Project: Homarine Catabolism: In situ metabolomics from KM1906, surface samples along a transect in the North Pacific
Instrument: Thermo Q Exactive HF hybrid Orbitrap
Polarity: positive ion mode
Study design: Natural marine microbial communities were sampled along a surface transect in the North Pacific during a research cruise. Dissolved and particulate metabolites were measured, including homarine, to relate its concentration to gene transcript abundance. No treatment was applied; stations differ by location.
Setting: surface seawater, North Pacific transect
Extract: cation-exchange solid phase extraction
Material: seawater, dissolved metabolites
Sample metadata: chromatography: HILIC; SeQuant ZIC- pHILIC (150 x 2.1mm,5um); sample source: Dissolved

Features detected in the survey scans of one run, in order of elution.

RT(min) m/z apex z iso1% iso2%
3.19 460.270 1.8e4 - - -
3.20 93.105 6.2e4 - - -
3.20 137.057 1.9e4 - - -
3.20 155.082 1.8e4 - - -
3.20 262.238 1.6e4 - - -
3.22 184.108 1.8e4 - - -
3.22 275.175 1.6e4 - - -
3.25 199.054 1.7e4 - - -
3.25 228.123 1.7e4 - - -
3.25 482.406 1.6e4 - - -
3.27 170.118 3.6e4 - - -
3.27 167.082 1.8e4 - - -
3.27 197.129 1.6e4 - - -
3.28 113.071 3.6e4 - - -
3.28 99.100 1.6e4 - - -
3.31 399.395 5.3e4 - - -
3.31 159.031 2.1e4 - - -
3.31 533.281 1.7e4 - - -
3.33 222.113 1.9e4 - - -
3.33 304.248 1.7e4 - - -
3.33 227.201 1.5e4 - - -
3.34 411.057 1.8e4 - - -
3.34 166.975 1.7e4 - - -
3.34 142.086 1.6e4 - - -
3.34 424.364 1.6e4 - - -
3.36 433.780 1.7e4 - - -
3.38 438.905 2.2e4 - - -
3.38 165.139 1.9e4 - - -
3.38 304.285 1.6e4 - - -
3.38 213.094 1.5e4 - - -
3.39 174.033 1.9e4 - - -
3.39 213.065 1.8e4 - - -
3.41 291.106 2.2e4 - - -
3.42 400.993 1.7e4 - - -
3.42 172.133 1.6e4 - - -
3.42 218.937 1.5e4 - - -
3.42 184.108 1.5e4 - - -
3.44 137.108 2.5e4 - - -
3.44 415.829 2.4e4 - - -
3.44 358.234 2.3e4 - - -
3.44 371.327 2.2e4 - - -
3.44 230.085 1.7e4 - - -
3.47 244.264 2.8e4 - - -
3.47 128.082 1.8e4 - - -
3.47 382.131 1.7e4 - - -
3.49 138.055 4.1e4 - - -
3.49 178.123 2.1e4 - - -
3.49 192.044 1.7e4 - - -
3.49 230.175 1.5e4 - - -
3.52 150.113 7.3e4 - - -
3.52 78.956 2.2e4 - - -
3.52 240.919 2.0e4 - - -
3.53 145.097 2.6e4 - - -
3.53 160.097 2.1e4 - - -
3.53 126.075 2.0e4 - - -
3.53 350.327 1.7e4 - - -
3.53 288.253 1.6e4 - - -
3.55 195.088 3.9e4 - - -
3.55 229.118 3.5e4 - - -
3.55 278.903 2.7e4 - - -
3.55 354.994 2.2e4 - - -
3.55 181.097 1.7e4 - - -
3.56 183.161 2.8e4 - - -
3.56 218.212 1.9e4 - - -
3.56 334.944 1.6e4 - - -
3.56 394.353 1.5e4 - - -
3.56 264.160 1.5e4 - - -
3.58 113.079 1.7e4 - - -
3.59 456.884 2.0e4 - - -
3.59 142.142 1.7e4 - - -
3.59 384.146 1.6e4 - - -
3.59 425.267 1.6e4 - - -
3.59 188.027 1.5e4 - - -
3.59 213.160 1.5e4 - - -
3.59 366.373 1.5e4 - - -
3.61 419.993 1.6e4 - - -
3.61 139.076 1.6e4 - - -
3.61 171.186 1.5e4 - - -
3.61 197.129 1.5e4 - - -
3.63 338.057 1.6e4 - - -
3.64 153.091 2.0e4 - - -
3.64 89.060 1.7e4 - - -
3.64 123.092 1.5e4 - - -
3.67 381.384 1.7e4 - - -
3.67 145.170 1.5e4 - - -
3.69 98.061 5.9e4 - - -
3.69 173.071 2.4e4 - - -
3.70 122.024 2.5e4 - - -
3.70 382.877 2.3e4 - - -
3.70 84.045 1.6e4 - - -
3.70 278.212 1.5e4 - - -
3.72 246.134 3.0e4 - - -
3.72 84.058 2.9e4 - - -
3.72 152.128 1.6e4 - - -
3.73 140.034 4.0e4 - - -
3.73 128.071 2.2e4 - - -
3.73 216.123 1.8e4 - - -
3.73 126.053 1.8e4 - - -
3.73 493.328 1.8e4 - - -
3.75 138.033 2.0e4 - - -
